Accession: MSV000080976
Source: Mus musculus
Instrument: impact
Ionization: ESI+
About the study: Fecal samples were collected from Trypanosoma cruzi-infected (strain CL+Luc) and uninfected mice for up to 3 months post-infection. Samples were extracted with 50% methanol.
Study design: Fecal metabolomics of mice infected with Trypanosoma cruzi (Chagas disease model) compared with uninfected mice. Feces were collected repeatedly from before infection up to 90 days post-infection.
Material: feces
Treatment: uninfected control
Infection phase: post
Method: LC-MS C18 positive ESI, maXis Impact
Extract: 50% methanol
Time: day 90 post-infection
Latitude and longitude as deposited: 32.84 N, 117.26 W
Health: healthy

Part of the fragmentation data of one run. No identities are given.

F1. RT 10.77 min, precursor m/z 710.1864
m/z 117.0951,30; 389.2500,31; 409.2704,41; 446.2840,32; 447.2958,32; 475.3112,33; 505.3338,36; 563.3802,33; 621.4237,36; 679.4641,34; 706.4734,66; 706.8110,100; 707.1441,81; 707.4780,43.

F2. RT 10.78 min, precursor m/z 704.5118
m/z 117.0949,49; 380.2488,39; 388.2498,37; 409.2681,39; 417.2685,67; 438.2923,43; 446.2902,49; 447.2930,40; 467.3096,41; 475.3110,56; 563.3797,41; 648.1124,76; 648.4434,100; 648.7765,66.

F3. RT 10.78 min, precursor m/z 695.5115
m/z 117.0950,50; 389.2534,67; 409.2692,60; 419.2610,58; 424.2708,60; 447.2924,56; 467.3120,49; 482.3199,59; 511.3372,57; 563.3748,53; 679.4588,68; 692.1380,74; 692.4703,100; 692.8058,59.

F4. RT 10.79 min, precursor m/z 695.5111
m/z 117.0965,50; 409.2711,57; 419.2645,47; 438.2940,60; 447.2948,69; 453.2956,50; 467.3098,48; 505.3367,48; 511.3403,49; 540.3585,54; 563.3813,50; 692.1335,48; 692.4679,100; 693.1339,50.

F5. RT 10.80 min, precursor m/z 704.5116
m/z 117.0945,36; 380.2477,45; 409.2727,44; 417.2692,47; 438.2914,44; 446.2873,37; 475.3059,39; 504.3288,38; 505.3363,36; 648.1106,100; 648.4428,93; 648.7820,55; 682.1326,39; 682.4686,47.

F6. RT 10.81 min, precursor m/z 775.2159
m/z 99.0840,53; 117.0944,48; 157.1251,50; 175.1361,54; 389.2530,65; 409.2720,75; 438.2929,85; 467.3066,83; 496.3315,81; 554.3823,63; 696.8080,51; 697.1411,100; 697.4723,67; 711.8125,59.

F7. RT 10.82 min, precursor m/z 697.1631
m/z 117.0954,92; 361.2220,75; 380.2469,71; 389.2531,79; 395.2543,70; 424.2766,100; 447.2918,92; 453.2957,100; 467.3132,77; 482.3158,77; 505.3347,83; 511.3360,89; 621.4182,92; 679.4644,98.

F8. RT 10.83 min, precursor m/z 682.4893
m/z 108.0905,32; 117.0954,61; 175.1373,39; 233.1762,35; 431.2815,36; 447.2930,56; 662.7891,43; 663.4493,33; 678.9493,100; 679.2015,64; 679.4592,97; 680.4660,72; 680.7151,64; 680.9701,55.

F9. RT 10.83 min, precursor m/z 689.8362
m/z 117.0955,62; 361.2214,54; 389.2528,59; 395.2557,76; 409.2722,66; 419.2642,51; 424.2738,89; 438.2899,82; 447.2962,54; 453.2977,100; 467.3072,76; 482.3159,82; 496.3314,53; 511.3380,66.

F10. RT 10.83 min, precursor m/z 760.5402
m/z 99.0857,64; 175.1385,59; 380.2418,51; 461.2896,52; 621.4106,51; 648.7854,50; 682.4692,51; 696.8112,81; 697.1393,100; 711.4937,57; 711.8214,92; 757.7671,54; 758.2551,60; 758.4998,52.

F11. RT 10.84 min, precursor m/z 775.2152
m/z 175.1362,63; 380.2444,62; 409.2674,75; 438.2858,62; 438.7892,62; 467.3106,61; 483.3058,66; 696.8033,100; 697.1454,100; 697.4734,69; 711.4739,59; 760.1837,78; 760.5194,65; 760.8589,63.

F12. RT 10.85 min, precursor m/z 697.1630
m/z 117.0949,76; 175.1363,71; 389.2502,79; 409.2691,100; 424.2732,98; 438.2905,80; 447.2935,85; 453.2948,94; 505.3320,78; 679.4634,81.

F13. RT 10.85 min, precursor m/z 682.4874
m/z 175.1366,51; 409.2707,82; 431.2767,56; 433.2780,57; 438.2903,51; 447.2936,77; 505.3350,65; 621.4147,47; 678.9502,98; 679.1967,50; 679.4556,100; 680.4658,82; 680.7296,51; 680.9676,77.

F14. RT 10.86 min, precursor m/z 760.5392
m/z 117.0961,72; 409.2664,65; 432.2704,62; 461.2903,62; 490.8121,66; 621.4154,61; 679.4631,74; 682.4573,73; 697.1389,81; 697.4738,85; 745.8375,100; 758.0111,68; 758.2581,89; 758.5197,61.

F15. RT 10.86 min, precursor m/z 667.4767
m/z 99.0837,13; 175.1368,14; 389.2501,17; 438.2903,14; 447.2914,22; 467.3082,16; 496.3299,19; 505.3323,17; 648.1085,100; 648.4443,89; 648.7774,57; 649.1111,24; 663.7838,23; 664.1206,34.

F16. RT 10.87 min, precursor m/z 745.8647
m/z 175.1367,49; 233.1780,48; 352.2147,44; 417.2650,44; 424.2758,55; 431.2849,86; 496.3333,46; 511.3308,60; 526.3434,64; 682.1254,45; 696.8018,99; 697.1425,100; 697.4786,98; 743.1743,52.

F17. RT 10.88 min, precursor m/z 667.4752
m/z 117.0950,24; 389.2516,33; 409.2677,34; 438.2935,29; 447.2925,44; 467.3102,27; 505.3378,30; 563.3755,28; 621.4141,25; 648.1082,92; 648.4417,100; 648.7733,46; 663.7830,29; 664.1198,24.

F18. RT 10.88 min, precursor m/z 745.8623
m/z 115.0788,76; 117.0949,70; 395.2517,65; 409.2743,100; 424.2711,74; 439.2817,65; 447.2945,74; 475.3039,90; 504.3258,67; 505.3336,66; 555.3578,76; 679.4572,89; 697.1373,83; 737.5001,65.

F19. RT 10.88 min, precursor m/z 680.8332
m/z 389.2522,17; 438.2892,27; 447.2938,21; 489.3208,24; 505.3354,17; 677.4528,67; 677.7046,100; 677.7905,32; 677.9578,71; 678.1248,18; 678.2084,41; 678.4539,44; 678.7006,45; 678.9464,32.

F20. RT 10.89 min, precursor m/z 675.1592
m/z 117.0940,59; 380.2459,60; 389.2511,54; 402.2604,67; 409.2676,66; 431.2795,100; 433.2764,72; 438.2881,90; 447.2932,83; 460.3015,88; 467.3099,81; 489.3200,57; 496.3289,64; 505.3327,53.

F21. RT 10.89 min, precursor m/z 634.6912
m/z 108.0899,98; 117.0947,76; 137.1105,65; 157.1047,73; 157.1264,59; 175.1391,53; 186.1278,55; 313.1984,53; 447.2981,99; 505.3310,95; 631.1733,100; 632.7341,55.

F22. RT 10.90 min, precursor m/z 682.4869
m/z 117.0955,50; 389.2528,51; 402.2605,48; 409.2663,56; 431.2831,66; 433.2781,54; 447.2938,50; 460.3011,71; 505.3361,52; 621.4168,56; 665.4409,47; 679.4583,100; 680.4658,66; 680.7162,52.

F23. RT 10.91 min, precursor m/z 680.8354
m/z 389.2540,24; 433.2800,27; 438.2906,22; 505.3351,20; 607.4024,20; 621.4155,20; 677.4546,61; 677.7075,100; 677.7949,23; 677.9599,85; 678.2067,49; 678.4567,43; 678.7042,29; 678.9586,24.

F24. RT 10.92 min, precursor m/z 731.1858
m/z 388.2487,37; 417.7632,35; 438.2910,42; 446.2853,40; 467.3085,34; 505.3346,48; 679.4590,35; 682.1284,65; 682.4677,100; 682.8062,65; 683.1270,38; 711.4839,55; 711.8157,71; 728.5020,57.

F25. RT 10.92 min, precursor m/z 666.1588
m/z 175.1359,30; 380.2479,33; 389.2508,38; 438.2901,41; 447.2942,46; 467.3087,28; 496.3326,35; 505.3331,45; 563.3778,36; 621.4193,44; 662.7852,63; 663.1206,100; 663.4500,85; 663.7872,29.

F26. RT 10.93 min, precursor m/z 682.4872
m/z 402.2650,79; 431.2823,72; 438.2935,85; 447.2960,95; 460.3069,80; 489.3266,72; 491.3227,64; 505.3376,77; 621.4196,65; 679.4631,100; 680.4697,83; 680.7220,98.

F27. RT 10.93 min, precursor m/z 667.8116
m/z 117.0947,57; 175.1366,59; 380.2489,70; 389.2532,76; 409.2711,68; 438.2924,92; 438.7932,46; 447.2947,100; 467.3146,67; 496.3328,58; 505.3366,92; 525.3524,66; 563.3770,78; 621.4198,82.

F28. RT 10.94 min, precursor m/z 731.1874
m/z 117.0963,54; 175.1377,65; 380.2508,52; 388.2480,59; 405.2483,60; 438.2928,51; 447.2901,80; 475.3089,68; 505.3390,50; 563.3777,49; 682.1372,100; 682.4722,79; 682.8016,62; 711.4885,50.

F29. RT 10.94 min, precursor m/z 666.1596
m/z 117.0955,63; 380.2517,55; 389.2533,92; 409.2706,75; 438.2908,100; 447.2950,97; 467.3150,89; 496.3348,76; 505.3373,87; 525.3556,70; 563.3765,80; 621.4208,90; 663.1218,82; 663.4567,78.

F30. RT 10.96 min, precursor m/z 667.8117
m/z 117.0958,44; 175.1375,42; 380.2506,53; 389.2545,66; 409.2724,70; 438.2916,77; 447.2957,100; 467.3137,74; 496.3326,59; 505.3366,70; 525.3544,48; 563.3787,66; 621.4224,86.

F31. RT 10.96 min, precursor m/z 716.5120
m/z 117.0932,23; 132.1074,23; 447.2944,23; 667.4598,38; 667.7955,66; 668.1329,47; 696.8160,51; 697.1431,51; 697.4767,39; 713.9837,48; 714.2391,100; 714.4855,80; 714.7338,57; 714.9832,42.

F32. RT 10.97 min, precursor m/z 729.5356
m/z 117.0947,46; 359.2231,33; 417.2700,38; 438.2876,38; 446.2917,42; 447.2957,51; 475.3070,36; 682.1313,53; 682.4700,58; 725.8189,66; 726.1595,85; 726.4934,100; 726.8246,55; 727.1580,41.

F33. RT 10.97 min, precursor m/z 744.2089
m/z 117.0955,42; 175.1372,32; 409.2678,42; 439.2799,46; 447.2955,32; 468.3041,32; 497.3239,47; 667.4610,33; 667.7946,46; 668.1255,50; 682.4622,41; 740.4954,100; 740.8282,88; 741.1660,65.

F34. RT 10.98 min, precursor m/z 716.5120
m/z 175.1361,30; 438.2873,32; 447.2948,32; 467.3119,39; 563.3729,30; 667.4598,43; 667.7903,64; 668.1232,85; 696.8080,43; 713.9812,51; 714.2333,81; 714.4821,100; 714.7355,47; 714.9813,63.

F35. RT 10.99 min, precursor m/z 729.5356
m/z 389.2518,47; 438.2847,43; 446.2815,45; 447.2912,51; 475.3065,43; 504.3256,53; 563.3760,53; 621.4194,44; 667.7909,47; 679.4588,46; 725.8212,71; 726.1528,100; 726.4943,99; 726.8350,60.

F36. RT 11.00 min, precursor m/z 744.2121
m/z 380.2455,46; 438.2939,51; 447.2899,44; 667.4593,81; 667.7920,92; 668.1259,54; 716.4909,51; 737.5010,38; 740.4922,79; 740.7424,63; 740.8334,100; 740.9912,48; 741.1666,83; 741.2407,71.

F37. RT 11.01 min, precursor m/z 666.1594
m/z 117.0948,40; 380.2481,58; 389.2516,84; 409.2691,71; 409.7698,46; 438.2888,71; 447.2949,100; 467.3108,76; 467.8095,47; 496.3287,72; 505.3353,82; 554.3715,43; 563.3756,66; 621.4171,90.

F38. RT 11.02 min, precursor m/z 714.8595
m/z 117.0949,43; 447.2957,45; 453.2957,33; 467.3100,43; 482.3154,33; 482.8162,35; 505.3312,43; 563.3738,34; 667.4574,99; 667.7897,100; 668.1241,62; 711.4806,51; 711.8174,85; 712.1504,47.

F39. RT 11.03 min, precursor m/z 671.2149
m/z 667.4552,23; 667.7898,100; 668.1245,91; 668.4593,38; 668.7929,16; 669.1268,5; 669.4597,2.

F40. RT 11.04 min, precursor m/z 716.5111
m/z 395.2541,42; 424.2700,50; 438.2904,54; 453.2953,49; 467.3107,42; 482.3163,46; 511.3366,41; 667.4601,64; 667.7932,75; 668.1269,60; 713.9828,70; 714.2351,99; 714.4800,100; 714.7330,44.

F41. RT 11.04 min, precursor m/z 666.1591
m/z 117.0954,49; 380.2478,69; 389.2523,80; 409.2700,73; 438.2893,77; 447.2948,96; 467.3092,79; 467.8139,44; 496.3291,67; 496.8300,43; 505.3330,83; 525.3514,49; 563.3751,63; 621.4183,100.

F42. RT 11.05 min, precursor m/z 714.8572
m/z 395.2527,59; 424.2732,58; 438.2895,57; 453.2955,62; 467.3098,53; 482.3180,56; 505.3296,53; 511.3375,57; 667.4551,100; 667.7864,98; 668.1249,78; 679.4629,51; 711.4838,68; 711.8168,53.

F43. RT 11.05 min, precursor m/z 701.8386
m/z 132.1055,49; 447.2937,42; 460.3083,28; 496.3293,23; 505.3387,24; 563.3835,27; 679.4529,34; 682.1318,100; 682.4605,95; 682.7983,76; 698.9753,70; 699.2302,89; 699.4780,79; 699.7210,46.

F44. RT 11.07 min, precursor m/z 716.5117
m/z 117.0953,39; 395.2533,45; 424.2742,39; 453.2941,42; 496.3309,36; 511.3372,38; 621.4169,34; 667.7946,49; 679.4600,47; 713.9881,55; 714.2315,100; 714.4816,89; 714.7357,44; 714.9791,44.

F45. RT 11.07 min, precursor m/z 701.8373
m/z 117.0963,69; 380.2503,35; 389.2473,37; 431.2820,42; 447.2906,35; 665.4434,32; 682.1338,65; 682.4651,77; 682.8105,46; 698.9799,71; 699.2280,100; 699.4794,56; 699.7337,45; 699.9779,46.

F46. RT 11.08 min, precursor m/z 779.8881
m/z 117.0960,34; 548.3596,32; 667.4565,66; 667.7902,56; 668.1235,57; 668.4677,28; 701.4747,62; 716.1546,100; 716.4860,65; 716.8267,52; 730.8310,47; 731.1723,37; 731.4964,36; 765.5210,32.

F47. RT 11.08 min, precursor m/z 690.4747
m/z 667.4571,68; 667.7941,66; 668.1257,61; 668.4584,24; 668.8032,9; 686.8047,66; 687.1403,100; 687.4738,83; 687.8065,34; 687.9635,8; 688.1398,18; 688.2242,10; 688.4767,12; 688.7175,6.

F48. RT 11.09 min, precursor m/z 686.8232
m/z 117.0953,11; 389.2501,8; 409.2734,8; 447.2924,14; 496.3356,8; 505.3413,8; 667.4576,99; 667.7914,100; 668.1274,60; 668.4599,25; 671.1894,12; 682.7983,8; 683.1353,37; 683.4700,22.

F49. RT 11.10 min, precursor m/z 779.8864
m/z 157.1251,60; 389.2443,53; 461.2915,69; 467.3147,55; 496.8372,59; 667.4555,81; 667.7915,55; 668.1306,85; 701.4802,59; 701.8164,60; 716.1599,100; 716.4969,95; 764.8590,54; 765.2002,52.

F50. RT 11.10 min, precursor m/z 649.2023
m/z 99.0849,73; 108.0917,66; 115.0782,49; 117.0968,50; 166.1306,48; 389.2500,70; 417.2651,71; 447.2986,79; 505.3404,50; 645.6763,72; 645.9211,49; 646.4757,54; 646.9743,69; 647.4394,100.

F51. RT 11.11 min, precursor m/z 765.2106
m/z 87.0497,40; 108.0902,34; 366.2378,42; 667.4543,60; 667.7895,40; 701.4840,42; 701.8174,44; 709.4769,36; 716.1537,67; 716.4904,100; 716.8264,53; 745.5045,31; 745.8557,35; 761.5384,33.

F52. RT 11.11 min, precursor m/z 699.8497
m/z 375.2383,36; 431.2792,40; 433.2761,46; 447.2921,36; 460.3057,37; 489.3201,37; 665.4452,37; 679.4662,36; 696.4644,36; 696.7150,100; 696.8148,52; 696.9559,60; 697.1415,45; 697.4839,67.

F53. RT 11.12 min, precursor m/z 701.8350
m/z 375.2415,64; 389.2538,87; 402.2617,84; 431.2816,67; 438.2907,95; 447.2977,100; 460.3046,80; 505.3384,72; 549.3641,63; 621.4209,62; 679.4624,68; 698.9803,77; 699.2291,91; 699.4799,95.

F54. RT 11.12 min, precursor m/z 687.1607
m/z 157.1248,19; 175.1387,16; 380.2504,23; 389.2539,24; 409.2727,23; 438.2916,23; 447.2963,35; 496.3342,29; 505.3358,18; 563.3839,21; 621.4204,16; 667.4582,100; 667.7983,77; 668.1289,38.

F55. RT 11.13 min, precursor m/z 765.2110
m/z 438.2941,50; 439.2866,51; 453.3010,57; 525.3512,52; 667.7950,49; 687.1395,59; 701.4871,98; 701.8214,66; 702.1573,53; 716.1579,100; 716.4926,85; 716.8301,58; 761.5230,50; 762.0153,71.

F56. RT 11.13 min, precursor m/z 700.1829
m/z 389.2561,57; 402.2656,40; 409.2714,48; 431.2834,54; 447.3010,53; 489.3262,54; 496.3358,39; 665.4484,48; 679.4579,50; 696.7161,100; 696.9633,98; 697.1401,45; 697.2160,65; 697.4750,87.

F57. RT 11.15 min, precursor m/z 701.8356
m/z 373.2425,66; 402.2610,66; 431.2834,86; 433.2804,66; 438.2909,77; 447.2949,68; 460.3000,100; 467.3127,83; 491.3230,72; 496.3292,76; 505.3376,78; 679.4622,78; 699.2329,75; 699.4790,87.

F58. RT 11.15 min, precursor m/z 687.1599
m/z 380.2477,53; 389.2539,63; 409.2708,57; 438.2892,96; 447.2942,79; 467.3098,88; 496.3325,48; 563.3779,53; 621.4216,60; 667.4598,100; 667.7934,77; 668.1262,50; 679.4651,52; 685.4549,58.

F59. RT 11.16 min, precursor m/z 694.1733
m/z 117.0947,63; 380.2507,61; 389.2540,57; 402.2624,68; 409.2711,64; 431.2838,100; 431.7849,65; 438.2905,97; 460.3044,67; 467.3140,61; 489.3244,82; 518.3455,55; 668.1279,87; 692.4709,84.

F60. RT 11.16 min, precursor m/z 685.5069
m/z 389.2524,19; 409.2719,19; 438.2911,26; 447.2993,19; 467.3126,29; 496.3316,18; 505.3368,20; 563.3792,18; 621.4198,20; 667.4579,23; 682.1368,39; 682.2040,22; 682.4642,100; 682.8031,41.
